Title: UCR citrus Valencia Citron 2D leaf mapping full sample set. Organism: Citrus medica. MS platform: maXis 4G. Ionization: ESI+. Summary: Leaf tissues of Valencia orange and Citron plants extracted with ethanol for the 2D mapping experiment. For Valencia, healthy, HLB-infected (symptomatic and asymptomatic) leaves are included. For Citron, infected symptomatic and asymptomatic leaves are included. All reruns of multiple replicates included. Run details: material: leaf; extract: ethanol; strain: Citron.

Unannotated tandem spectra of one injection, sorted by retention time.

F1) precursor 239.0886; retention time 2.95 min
Product m/z    int
123.080        968
147.041        1250
148.049        1129
189.005        605
207.012        685
208.015        1129
213.919        806
217.943        685
221.175        1129
239.088        10000

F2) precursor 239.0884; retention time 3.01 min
Product m/z    int
87.078         2500
107.080        2142
133.089        2739
145.111        2142
177.052        1428
207.061        2976
208.029        2856
220.014        3096
239.088        10000

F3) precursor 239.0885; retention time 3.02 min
Product m/z    int
87.081         504
101.095        892
145.113        2170
147.040        775
177.035        1085
198.972        698
216.917        737
221.180        1085
233.024        814
239.088        10000

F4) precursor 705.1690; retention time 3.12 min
Product m/z    int
147.044        10000
148.124        625
158.080        692
196.073        714
207.064        759
218.050        670
221.069        625
314.089        692
375.067        1272
493.126        1161

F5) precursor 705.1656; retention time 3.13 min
Product m/z    int
91.053         1598
147.043        10000
149.051        2649
189.037        1873
213.090        6484
229.030        1735
236.111        1735
317.070        1689
346.197        1506
375.072        4565

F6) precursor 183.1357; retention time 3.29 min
Product m/z    int
88.952         529
90.947         680
97.066         529
121.099        655
129.953        630
147.111        706
155.046        655
159.969        1083
170.949        1008
183.136        10000

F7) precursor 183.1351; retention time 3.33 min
Product m/z    int
97.966         625
100.945        1140
123.011        662
141.957        515
158.975        662
159.959        662
160.053        956
162.105        1066
167.141        1030
183.136        10000

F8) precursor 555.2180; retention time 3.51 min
Product m/z    int
121.062        1714
303.215        1143
381.171        2729
411.221        1174
413.182        1492
441.188        2349
442.189        1460
451.210        1523
537.211        1238
555.224        10000

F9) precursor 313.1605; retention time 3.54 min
Product m/z    int
191.186        1023
271.097        726
287.599        825
313.165        10000

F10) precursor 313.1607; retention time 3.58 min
Product m/z    int
85.064         789
133.099        585
149.045        636
181.144        407
205.010        560
228.044        865
264.978        483
291.074        712
311.071        560
313.162        10000

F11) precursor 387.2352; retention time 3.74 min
Product m/z    int
150.063        432
177.055        301
205.004        353
207.095        314
233.981        327
252.145        353
263.053        288
332.033        314
385.250        340
387.234        10000

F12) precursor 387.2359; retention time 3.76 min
Product m/z    int
101.061        396
112.032        323
135.116        323
169.027        381
238.111        425
243.132        323
291.055        323
357.159        337
361.119        352
387.234        10000

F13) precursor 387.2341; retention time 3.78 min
Product m/z    int
119.088        859
122.094        625
187.028        664
329.193        508
354.172        430
385.222        625
387.233        10000

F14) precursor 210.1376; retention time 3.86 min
Product m/z    int
115.110        1492
116.116        1119
131.041        1051
135.116        1423
149.049        1085
178.033        1322
181.123        1390
189.050        1085
192.166        3220
210.137        10000

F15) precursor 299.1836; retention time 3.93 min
Product m/z    int
87.044         876
158.996        438
278.978        620
285.004        803
291.194        803
299.180        10000

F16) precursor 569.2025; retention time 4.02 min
Product m/z    int
197.125        1006
198.057        806
217.167        806
280.078        1074
305.084        939
315.053        1006
352.140        839
386.470        872
509.174        1477
569.201        10000

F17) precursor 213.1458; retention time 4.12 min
Product m/z    int
95.053         929
116.004        929
125.101        1593
129.058        1017
133.088        885
148.974        974
149.940        1106
172.116        1283
173.958        885
213.144        10000

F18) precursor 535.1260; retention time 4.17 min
Product m/z    int
235.041        980
238.300        883
244.052        1451
253.055        5669
253.085        1020
254.063        1627
338.072        10000
339.075        1490
347.073        1666
432.099        1490

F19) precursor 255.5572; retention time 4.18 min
Product m/z    int
192.038        1261
204.225        1396
206.059        1666
209.046        1216
210.052        1171
218.044        1081
230.142        946
239.017        901
244.051        4414
253.056        10000

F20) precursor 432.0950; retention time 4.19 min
Product m/z    int
174.173        418
207.064        3975
208.068        920
229.046        10000
236.771        446
247.060        2218
338.077        739
407.119        432

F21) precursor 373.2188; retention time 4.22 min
Product m/z    int
148.046        582
171.075        582
219.020        670
253.102        1270
262.132        529
273.062        617
313.197        723
314.199        688
371.229        847
373.219        10000

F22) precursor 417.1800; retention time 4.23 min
Product m/z    int
138.062        862
221.075        954
234.085        984
236.083        1169
247.077        1200
348.159        1384
359.683        1200
395.663        923
396.207        954
417.178        10000

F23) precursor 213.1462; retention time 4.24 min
Product m/z    int
84.959         631
111.084        764
122.108        764
149.970        1262
158.012        897
169.099        665
171.019        1063
197.155        930
207.074        864
213.146        10000

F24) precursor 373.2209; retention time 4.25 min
Product m/z    int
187.080        1190
229.025        892
229.138        2305
293.137        1003
303.093        1041
325.124        1301
331.121        1041
371.186        1301
371.236        1896
373.220        10000

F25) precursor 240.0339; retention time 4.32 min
Product m/z    int
100.052        3607
109.102        4098
113.099        6064
139.067        4263
153.093        3607
155.125        3769
163.145        3769
181.184        4263
218.991        3934
240.036        10000

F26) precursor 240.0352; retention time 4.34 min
Product m/z    int
98.975         8000
107.083        8670
153.011        7335
163.151        6335
165.166        8670
177.092        9000
179.111        6335
180.021        5335
195.964        5670
210.085        10000

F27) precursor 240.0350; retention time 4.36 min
Product m/z    int
123.080        10000
130.986        10000
159.002        8961
166.048        3793
197.995        6205
201.082        8961
209.043        9651
223.172        7930

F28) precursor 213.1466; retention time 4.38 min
Product m/z    int
122.058        553
138.127        574
163.049        574
164.022        1168
167.973        553
174.901        594
177.007        635
185.037        1271
188.911        676
213.144        10000

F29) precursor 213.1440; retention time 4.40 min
Product m/z    int
109.101        803
135.042        881
142.984        855
154.052        958
154.940        699
155.080        881
190.041        829
203.053        725
207.067        725
213.145        10000

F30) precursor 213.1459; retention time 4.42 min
Product m/z    int
97.063         860
135.118        1051
140.995        1210
141.018        1115
141.055        1019
166.073        1115
191.074        1051
192.091        1465
206.132        892
213.146        10000
